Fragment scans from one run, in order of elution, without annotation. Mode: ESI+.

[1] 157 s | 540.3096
BEGIN PEAKS
215.1402[999]
200.1407[640]
86.0962[189]
228.1353[156]
183.1500[137]
155.1182[128]
216.1436[123]
417.7414[93]
308.1989[89]
183.1141[87]
316.1890[85]
141.1024[84]
211.1458[81]
201.1431[80]
409.2471[68]
537.3033[55]
418.2419[54]
195.1133[49]
294.1832[46]
126.0539[41]
230.1151[40]
325.1900[39]
END PEAKS

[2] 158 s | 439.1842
BEGIN PEAKS
211.0927[999]
439.1839[893]
324.1498[664]
183.1050[544]
86.0753[430]
229.0990[430]
326.1284[402]
116.0424[283]
212.0951[115]
325.1512[111]
327.1291[78]
213.1069[60]
98.0364[52]
184.1083[52]
230.1010[41]
126.0256[37]
185.1196[33]
296.1589[30]
END PEAKS

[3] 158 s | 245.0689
BEGIN PEAKS
245.0681[999]
120.0508[507]
154.0357[304]
98.0365[92]
217.0815[51]
172.0684[45]
153.0271[38]
121.0574[34]
155.0390[32]
86.0750[26]
131.0165[26]
125.0390[18]
103.0279[17]
199.0752[15]
END PEAKS

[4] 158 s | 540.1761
BEGIN PEAKS
215.0871[999]
200.0903[539]
86.0752[196]
228.0791[161]
183.1047[132]
216.0898[123]
155.0796[107]
141.0692[77]
308.1216[73]
201.0892[70]
211.0922[68]
316.1099[68]
409.1441[63]
183.0672[62]
195.0659[61]
418.1361[53]
537.1725[50]
126.0248[47]
98.0356[40]
294.1123[36]
391.1418[36]
312.1163[30]
END PEAKS

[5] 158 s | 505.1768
BEGIN PEAKS
229.0991[999]
230.0578[336]
136.0423[199]
86.0750[102]
249.0983[101]
230.1014[97]
226.0632[62]
231.0613[40]
277.0883[40]
339.1204[37]
213.0356[31]
197.0778[31]
END PEAKS

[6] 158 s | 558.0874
BEGIN PEAKS
360.0367[999]
263.0259[286]
361.0396[218]
264.0286[42]
171.0761[38]
199.0586[34]
END PEAKS

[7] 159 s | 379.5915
BEGIN PEAKS
118.0496[999]
217.0674[819]
344.0764[772]
245.0535[747]
143.0737[612]
268.0843[575]
227.0329[562]
171.0604[551]
102.0234[498]
120.0440[388]
199.0464[296]
229.0484[274]
183.0573[232]
84.0185[200]
326.0723[185]
141.0595[174]
247.0530[115]
342.0763[114]
169.0463[112]
218.0710[109]
345.0783[102]
169.0820[99]
END PEAKS

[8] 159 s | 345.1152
BEGIN PEAKS
110.0371[999]
251.0733[778]
229.0844[662]
223.0881[491]
116.0351[325]
178.0787[274]
86.0698[259]
252.0790[85]
217.0830[75]
230.0870[74]
166.0118[67]
183.0938[66]
224.0898[59]
234.0506[56]
206.0666[48]
138.0242[44]
179.0815[37]
233.0688[35]
111.0404[34]
324.1259[32]
83.0344[30]
END PEAKS

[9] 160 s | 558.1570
BEGIN PEAKS
360.0811[999]
361.0836[220]
263.0584[214]
199.0835[33]
264.0619[32]
END PEAKS

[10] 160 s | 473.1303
BEGIN PEAKS
229.0844[999]
217.0677[143]
230.0869[115]
245.0534[100]
473.1301[74]
120.0438[68]
376.1072[67]
END PEAKS

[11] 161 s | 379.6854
BEGIN PEAKS
118.0793[999]
217.1206[893]
245.1137[721]
344.1604[699]
143.1085[592]
227.0900[510]
268.1501[497]
171.1031[490]
102.0486[406]
120.0738[399]
229.1045[355]
84.0386[311]
199.0962[258]
86.0905[191]
169.0898[175]
326.1505[167]
342.1613[166]
246.1191[147]
229.1385[135]
316.1454[131]
183.1018[125]
244.1138[111]
END PEAKS

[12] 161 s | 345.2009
BEGIN PEAKS
110.0646[999]
251.1352[869]
229.1404[676]
223.1401[392]
86.0908[349]
116.0645[313]
178.1237[276]
138.0578[99]
252.1418[82]
217.1398[73]
227.1598[72]
234.1114[72]
211.1324[71]
255.1589[62]
330.1707[61]
319.1940[60]
244.1204[59]
224.1475[58]
206.1164[55]
230.1465[52]
95.0567[45]
227.0910[44]
END PEAKS

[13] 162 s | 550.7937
BEGIN PEAKS
230.1149[999]
136.0761[272]
155.0823[178]
365.2198[161]
235.1449[157]
217.1347[153]
337.2242[132]
231.1171[118]
213.0880[106]
183.1503[102]
245.1299[97]
263.1399[81]
133.0613[57]
127.0871[50]
360.1924[41]
366.2229[40]
399.2058[39]
240.1731[38]
120.0823[38]
252.1355[31]
END PEAKS

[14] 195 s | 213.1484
BEGIN PEAKS
213.1466[999]
87.1005[123]
86.0930[91]
185.0633[81]
174.1159[71]
183.0916[64]
190.0666[60]
81.0704[58]
101.0146[58]
136.0776[58]
185.1569[56]
124.0615[52]
128.0835[52]
171.0948[52]
139.1307[50]
143.9950[50]
184.1645[50]
105.0682[46]
189.0678[44]
155.1558[42]
192.0339[39]
154.0756[35]
END PEAKS

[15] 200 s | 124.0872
BEGIN PEAKS
124.0854[999]
106.0736[86]
119.0282[73]
83.0619[60]
112.0400[39]
END PEAKS

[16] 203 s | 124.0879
BEGIN PEAKS
124.0889[999]
82.0662[91]
97.0750[88]
83.0617[65]
115.0328[60]
106.0717[57]
113.9476[51]
120.9841[51]
END PEAKS

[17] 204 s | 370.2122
BEGIN PEAKS
273.1362[999]
301.1311[691]
178.0626[619]
229.1556[530]
206.0578[390]
274.1397[223]
188.0463[171]
160.0487[167]
86.0966[142]
183.1503[132]
302.1353[94]
230.1559[89]
211.1396[65]
207.0566[50]
179.0567[44]
328.8176[39]
161.0592[36]
END PEAKS

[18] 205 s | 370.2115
BEGIN PEAKS
301.1293[999]
273.1349[960]
229.1562[852]
178.0622[766]
206.0558[721]
183.1512[344]
274.1370[288]
302.1331[247]
86.0945[208]
242.1417[206]
179.0665[171]
211.1456[152]
160.0501[138]
230.1619[131]
207.0646[115]
132.0536[111]
188.0470[85]
229.1183[83]
281.1039[82]
224.0847[52]
237.1521[52]
331.1578[50]
END PEAKS

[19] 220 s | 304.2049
BEGIN PEAKS
304.2068[999]
248.1350[415]
249.1428[247]
162.1037[188]
137.0662[173]
136.0667[158]
155.0135[153]
173.0155[153]
189.1114[153]
209.1876[153]
232.1144[153]
161.1062[148]
115.9905[143]
298.9768[129]
292.1088[119]
302.2968[119]
163.0766[114]
250.1232[114]
119.0832[109]
285.1599[109]
287.1521[109]
116.0642[104]
END PEAKS

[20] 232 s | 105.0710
BEGIN PEAKS
105.0693[999]
79.0507[39]
END PEAKS

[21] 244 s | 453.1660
BEGIN PEAKS
453.1691[999]
352.1711[84]
134.0992[82]
265.1412[77]
296.2992[70]
406.8305[68]
265.1156[61]
297.0334[61]
297.8632[61]
204.1563[58]
209.9429[58]
98.9743[56]
120.0682[56]
195.1294[56]
284.8766[56]
372.1494[56]
127.1253[54]
411.1281[54]
412.0928[51]
188.1098[49]
113.0813[44]
286.1451[44]
END PEAKS

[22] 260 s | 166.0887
BEGIN PEAKS
120.0800[999]
124.0898[182]
103.0543[161]
84.9597[135]
131.0489[129]
102.9706[120]
139.0629[117]
106.0728[100]
121.0729[100]
84.0822[88]
91.0572[82]
84.0583[76]
149.1035[73]
83.0593[70]
102.0513[62]
125.0757[59]
154.0669[53]
125.9864[50]
147.0849[50]
END PEAKS

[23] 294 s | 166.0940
BEGIN PEAKS
120.0809[999]
166.0979[324]
124.0861[239]
84.9603[213]
131.0500[101]
121.0859[93]
143.9988[67]
149.0817[64]
162.0123[54]
152.0398[52]
151.1027[47]
125.9860[44]
148.0872[42]
75.0273[38]
118.0519[36]
END PEAKS

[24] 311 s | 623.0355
BEGIN PEAKS
623.0319[999]
540.0045[720]
245.9395[607]
477.9911[565]
455.9887[395]
393.9717[353]
475.9943[352]
247.9329[344]
243.9455[330]
558.0176[311]
331.9577[303]
246.9249[293]
287.9490[286]
351.9588[270]
227.9250[268]
289.9438[268]
267.9427[264]
269.9384[261]
204.9734[195]
290.9264[188]
413.9776[188]
212.9108[187]
END PEAKS

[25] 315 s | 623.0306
BEGIN PEAKS
623.0337[999]
245.9377[757]
393.9686[468]
247.9322[449]
246.9182[369]
477.9889[353]
475.9943[345]
243.9420[339]
540.0051[285]
267.9430[281]
289.9384[247]
287.9497[238]
274.9323[218]
331.9554[210]
455.9901[205]
182.9712[200]
212.9158[191]
558.0167[191]
269.9352[187]
227.9290[182]
125.9936[178]
232.9255[175]
END PEAKS

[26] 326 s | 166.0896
BEGIN PEAKS
120.0817[999]
124.0872[351]
121.0840[161]
143.9989[129]
84.9574[121]
102.9697[107]
144.0738[73]
148.0802[65]
150.0780[65]
125.0861[54]
150.0551[48]
123.0769[44]
123.0451[38]
107.0484[36]
162.0070[34]
END PEAKS

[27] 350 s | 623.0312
BEGIN PEAKS
623.0347[999]
540.0119[694]
393.9738[583]
247.9333[515]
245.9368[453]
477.9902[373]
243.9416[357]
475.9970[333]
558.0129[330]
455.9865[286]
246.9230[277]
331.9582[273]
289.9419[257]
291.9409[246]
413.9806[236]
204.9758[233]
248.9171[233]
212.9171[228]
290.9280[209]
274.9350[207]
311.9518[204]
244.9233[188]
END PEAKS

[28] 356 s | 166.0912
BEGIN PEAKS
120.0814[999]
124.0876[177]
125.0685[168]
103.0567[162]
84.9617[131]
148.0894[112]
119.0749[90]
107.0519[81]
125.0915[78]
153.0694[75]
131.0372[68]
149.0574[62]
109.0706[44]
END PEAKS

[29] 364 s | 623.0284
BEGIN PEAKS
245.9381[999]
623.0308[980]
540.0068[562]
475.9923[392]
247.9342[353]
331.9509[322]
455.9827[305]
415.9733[268]
413.9761[253]
287.9487[240]
558.0164[240]
225.9317[236]
393.9700[233]
477.9871[225]
243.9433[199]
248.9144[199]
269.9387[186]
227.9254[175]
265.9405[173]
212.9184[163]
290.9261[162]
373.9690[157]
END PEAKS

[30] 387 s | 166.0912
BEGIN PEAKS
120.0806[999]
124.0862[647]
125.0846[146]
122.0802[144]
149.0630[128]
131.0477[95]
84.0410[85]
93.0714[82]
83.0579[72]
138.1051[64]
121.0863[62]
103.0449[59]
83.0874[54]
81.0237[51]
142.9638[49]
126.0658[44]
107.0576[33]
END PEAKS

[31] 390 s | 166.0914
BEGIN PEAKS
120.0819[999]
124.0871[494]
121.0826[64]
125.0839[55]
84.9605[48]
148.0890[40]
149.0693[34]
84.0437[31]
END PEAKS

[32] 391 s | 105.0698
BEGIN PEAKS
105.0699[999]
79.0535[187]
END PEAKS

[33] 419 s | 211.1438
BEGIN PEAKS
211.1412[999]
183.1456[153]
98.0578[137]
154.0715[130]
149.9982[123]
139.0615[113]
151.1061[113]
114.0928[103]
135.0823[100]
169.0797[93]
138.1237[87]
125.0688[83]
196.0910[83]
81.0363[73]
195.1216[67]
96.9156[60]
140.1398[43]
END PEAKS

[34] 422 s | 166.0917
BEGIN PEAKS
120.0794[999]
124.0850[496]
149.0610[82]
121.0871[77]
107.0484[68]
125.0699[65]
123.0942[41]
102.0669[37]
82.9415[34]
84.0257[34]
149.0282[34]
END PEAKS

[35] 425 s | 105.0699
BEGIN PEAKS
105.0683[999]
103.0545[145]
79.0503[84]
77.0374[52]
END PEAKS

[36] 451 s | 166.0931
BEGIN PEAKS
120.0800[999]
124.0875[765]
121.0841[193]
125.0899[85]
103.0553[62]
125.0485[48]
93.0676[42]
149.0874[37]
84.0824[36]
123.0696[35]
148.0898[32]
80.0518[31]
141.0730[31]
END PEAKS

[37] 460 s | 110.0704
BEGIN PEAKS
110.0706[999]
97.0095[153]
93.0438[48]
END PEAKS

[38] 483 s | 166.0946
BEGIN PEAKS
120.0805[999]
166.0977[986]
124.0885[515]
125.0906[124]
107.0596[107]
131.0493[57]
149.0590[47]
84.0712[43]
83.0656[42]
103.0545[38]
148.0882[38]
125.0668[34]
149.0752[34]
83.0488[31]
END PEAKS

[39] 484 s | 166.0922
BEGIN PEAKS
120.0809[999]
124.0876[823]
103.0528[105]
125.0841[97]
148.0901[90]
125.0646[61]
149.0607[61]
123.0906[56]
135.0578[42]
109.0977[33]
END PEAKS

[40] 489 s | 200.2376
BEGIN PEAKS
200.2400[999]
159.0905[111]
128.1113[97]
154.9496[77]
110.0725[74]
105.0625[66]
169.9533[63]
147.1131[60]
157.0972[57]
164.9239[57]
END PEAKS

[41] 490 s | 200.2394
BEGIN PEAKS
200.2396[999]
184.0697[67]
86.0985[65]
126.1297[60]
156.9760[55]
184.1365[52]
156.1035[50]
174.0858[40]
END PEAKS

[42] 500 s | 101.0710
BEGIN PEAKS
101.0705[999]
101.1102[196]
100.0773[115]
101.0448[84]
100.1139[67]
END PEAKS

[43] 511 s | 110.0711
BEGIN PEAKS
110.0699[999]
98.0087[69]
97.0075[59]
106.0069[55]
87.9952[43]
98.0369[34]
107.0086[32]
END PEAKS

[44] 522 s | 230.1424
BEGIN PEAKS
230.1406[999]
189.1365[226]
184.1101[148]
146.0814[143]
95.0265[138]
121.0733[138]
124.0917[138]
160.1110[138]
189.1055[138]
118.0926[133]
218.9761[128]
185.1128[118]
161.1091[103]
170.0933[103]
188.1060[98]
127.0852[93]
149.0869[93]
228.2704[89]
148.0883[84]
191.1046[79]
END PEAKS

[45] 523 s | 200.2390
BEGIN PEAKS
200.2406[999]
159.0997[174]
154.0102[141]
177.9555[120]
120.0484[100]
149.0675[62]
157.1326[58]
END PEAKS

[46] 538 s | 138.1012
BEGIN PEAKS
138.1028[999]
109.0763[85]
96.0534[82]
97.0662[73]
END PEAKS

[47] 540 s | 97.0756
BEGIN PEAKS
97.0759[999]
96.0413[130]
97.1920[71]
97.5694[43]
END PEAKS

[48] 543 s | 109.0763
BEGIN PEAKS
109.0760[999]
108.0815[67]
108.0441[62]
108.0684[47]
END PEAKS

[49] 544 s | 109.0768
BEGIN PEAKS
109.0765[999]
109.1019[65]
108.0692[50]
109.3317[37]
END PEAKS

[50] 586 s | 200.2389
BEGIN PEAKS
114.0938[999]
83.0871[743]
80.9481[666]
131.0910[666]
156.0823[666]
87.0531[615]
142.9489[564]
161.0924[333]
83.0655[307]
END PEAKS

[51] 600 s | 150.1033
BEGIN PEAKS
150.1049[999]
133.0786[192]
135.1106[179]
109.0748[140]
93.0541[118]
111.0624[118]
80.9510[113]
104.0507[113]
110.0837[113]
95.0584[105]
105.0744[105]
131.0416[105]
110.0605[87]
135.1671[57]
END PEAKS

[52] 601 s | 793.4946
BEGIN PEAKS
793.4995[999]
198.9763[745]
195.0008[158]
790.5347[156]
603.5309[114]
791.5413[112]
791.4893[99]
216.9825[75]
443.2508[75]
790.4151[62]
198.9444[60]
176.9929[56]
515.2800[54]
604.5355[52]
301.2132[46]
327.2268[43]
441.2399[42]
537.2698[40]
124.9349[39]
199.9817[38]
791.3008[36]
465.2343[35]
END PEAKS

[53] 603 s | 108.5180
BEGIN PEAKS
87.0044[999]
96.0094[512]
97.0109[140]
106.0174[104]
88.0082[85]
105.0141[80]
77.9996[72]
94.0124[54]
86.0077[49]
107.0154[41]
84.0025[35]
98.0098[35]
90.9472[32]
END PEAKS

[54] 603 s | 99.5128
BEGIN PEAKS
97.0099[999]
88.0047[433]
87.0048[251]
96.0094[100]
98.0091[99]
89.0021[81]
77.9983[36]
78.9991[35]
96.9701[34]
96.9449[30]
END PEAKS

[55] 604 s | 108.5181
BEGIN PEAKS
87.0045[999]
96.0095[836]
105.0152[106]
77.9996[104]
86.0065[62]
98.0141[50]
95.0118[50]
99.0138[36]
99.9470[30]
END PEAKS

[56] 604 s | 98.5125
BEGIN PEAKS
87.0046[999]
96.0100[947]
97.0101[737]
88.0058[268]
77.9991[210]
79.9976[54]
89.9629[54]
86.0030[48]
87.0270[44]
90.9522[34]
END PEAKS

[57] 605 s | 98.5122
BEGIN PEAKS
87.0043[999]
96.0095[721]
97.0096[161]
77.9973[74]
88.0044[54]
90.9476[46]
86.0071[36]
END PEAKS

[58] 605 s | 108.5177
BEGIN PEAKS
87.0041[999]
96.0096[631]
77.9995[89]
95.0115[79]
86.0065[78]
105.0141[40]
END PEAKS

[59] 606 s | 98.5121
BEGIN PEAKS
87.0038[999]
96.0093[890]
97.0098[95]
88.0041[77]
90.9479[45]
77.9992[43]
END PEAKS

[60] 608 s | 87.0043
BEGIN PEAKS
87.0051[999]
77.0013[715]
END PEAKS

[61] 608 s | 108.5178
BEGIN PEAKS
87.0043[999]
96.0096[865]
105.0149[120]
95.0117[118]
86.0063[102]
77.9998[50]
99.0140[30]
END PEAKS

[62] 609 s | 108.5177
BEGIN PEAKS
87.0042[999]
96.0095[671]
95.0109[100]
105.0155[81]
78.0001[75]
86.0076[69]
99.9467[31]
END PEAKS

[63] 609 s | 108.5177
BEGIN PEAKS
87.0041[999]
96.0094[719]
77.9990[94]
95.0103[84]
105.0151[75]
86.0065[72]
END PEAKS

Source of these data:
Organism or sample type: Escherichia coli
MS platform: maXis 4G
Preparation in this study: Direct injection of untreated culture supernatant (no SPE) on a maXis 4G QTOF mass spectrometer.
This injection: extract: untreated, no SPE; setting: American Gut bloom isolates; material: culture supernatant; method: direct injection, maXis 4G
Dataset: AMG Bloom Attack untreated supernatant
